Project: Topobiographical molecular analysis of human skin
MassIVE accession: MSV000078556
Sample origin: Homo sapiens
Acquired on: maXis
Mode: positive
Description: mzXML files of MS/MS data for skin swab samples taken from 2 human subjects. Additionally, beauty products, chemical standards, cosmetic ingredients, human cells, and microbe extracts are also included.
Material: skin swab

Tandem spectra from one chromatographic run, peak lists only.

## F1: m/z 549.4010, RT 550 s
>50%: 214.155 542.065 547.407 547.737 549.394 | 15-50%: 115.112 173.154 175.132 233.174 243.176 269.720 272.198 272.698 285.863 301.218 540.408 540.746 541.727 542.398 543.380 543.716 544.053 544.382 | 4-15%: 231.194 270.217 330.240 388.280 542.735

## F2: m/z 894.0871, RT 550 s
>50%: 814.567 815.073 | 15-50%: 809.617 810.119 810.619 812.095 812.595 813.092 815.574 816.073 | 4-15%: 115.111 117.090 173.154 215.146 231.198 232.197 414.823 487.318 780.460 796.544 801.129 807.377 810.504 811.104 811.621 813.007 813.595 814.092 822.570 824.069 890.195 891.052 891.136 891.552 891.649 892.538

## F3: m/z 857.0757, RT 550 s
>50%: 814.565 815.073 815.575 | 15-50%: 816.061 816.586 822.563 832.019 833.045 | 4-15%: 106.088 115.080 115.110 138.946 142.978 173.152 191.026 207.104 250.065 259.054 299.100 300.096 343.160 351.218 483.365 640.453 654.909 752.445 786.045 802.486 807.993 813.796 815.419 823.050 823.577 832.073 854.625 855.112

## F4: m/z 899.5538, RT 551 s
>50%: 814.569 815.075 815.574 | 15-50%: 816.078 899.546 | 4-15%: 221.226 231.191 277.924 283.259 562.471 757.034 786.086 806.694 809.627 813.565 814.125 814.184 814.307 814.452 814.947 815.190 816.566 817.077 820.072 820.575 822.565 823.063 823.577 824.040 833.533 857.978 863.005 896.642 896.697 897.663 | <4%: 173.153

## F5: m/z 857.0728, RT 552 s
>50%: 814.573 815.070 857.061 | 15-50%: 815.577 | 4-15%: 115.114 116.080 122.073 232.196 249.038 285.844 288.915 357.175 358.126 417.192 446.228 446.312 577.503 597.948 689.688 780.939 786.561 802.521 805.430 810.516 812.963 816.069 820.480 823.066 823.568 830.197 831.534 832.046 832.558 834.032 852.838 855.120

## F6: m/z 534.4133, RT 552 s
>50%: 173.154 175.132 233.174 | 15-50%: 115.076 115.112 117.090 174.157 231.197 243.179 269.717 289.239 291.217 299.728 347.280 407.306 465.349 483.347 | 4-15%: 116.117 176.141 185.135 203.166 214.151 234.175 262.198 270.708 272.194 278.873 298.739 307.253 328.748 349.257 350.264 365.140 367.267 405.319 422.353

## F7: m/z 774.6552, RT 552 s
>50%: 173.152 612.593 613.596 | 15-50%: 115.112 175.135 233.175 254.283 266.282 269.715 272.195 284.294 289.238 347.281 594.581 614.598 | 4-15%: 116.117 117.091 159.136 176.064 185.133 214.154 231.200 244.162 271.207 298.743 301.219 327.784 422.349 427.365 445.309 463.361 482.364 487.345 595.575 596.474 770.844

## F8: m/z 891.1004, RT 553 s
>50%: 809.617 810.117 812.092 812.595 814.570 815.075 815.573 | 15-50%: 117.089 173.155 233.176 810.620 813.098 813.601 888.662 889.159 | 4-15%: 115.114 155.084 174.159 175.129 176.133 215.169 231.195 243.175 289.237 290.235 429.273 795.558 810.347 811.125 814.285 814.410 816.078 816.143 822.534 823.564 832.546

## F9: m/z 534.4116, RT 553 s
>50%: 115.112 117.091 173.153 175.133 233.176 | 15-50%: 176.137 214.156 231.196 232.184 244.166 261.205 269.715 270.217 272.196 273.185 291.219 349.262 407.299 | 4-15%: 174.165 185.134 241.199 243.183 245.169 251.192 259.196 271.213 290.229 291.717 328.755 330.236 365.142 425.310 463.362 464.371 481.837 488.331

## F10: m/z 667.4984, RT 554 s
>50%: 664.510 665.013 665.513 667.490 | 15-50%: 655.995 | 4-15%: 115.111 117.091 173.153 175.132 231.196 232.195 269.721 298.744 656.495 657.001 658.474 658.979 659.465 664.150 664.815 665.155 | <4%: 160.143 174.159 176.137 233.174 301.215 389.257 658.798 660.114 660.460 664.925 665.780 665.815 665.896

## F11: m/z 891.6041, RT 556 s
>50%: 810.120 812.096 812.598 814.568 815.074 | 15-50%: 115.111 809.617 810.617 811.125 813.094 815.576 816.090 888.662 | 4-15%: 115.075 116.115 118.097 157.120 173.156 174.150 175.132 185.137 231.195 291.220 387.264 429.284 811.621 813.602 814.100 814.925 822.561 823.558 823.638 847.551 888.990 889.166 889.665

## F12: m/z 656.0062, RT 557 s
>50%: 173.154 231.196 | 15-50%: 115.111 117.092 175.136 233.176 250.208 269.720 270.219 272.698 289.239 291.214 298.733 299.244 299.728 301.216 327.767 347.275 405.313 484.350 569.376 569.926 604.535 | 4-15%: 186.126 270.725 283.891 330.744 386.325 386.818 444.348 465.842 501.351 502.397 570.933 603.543
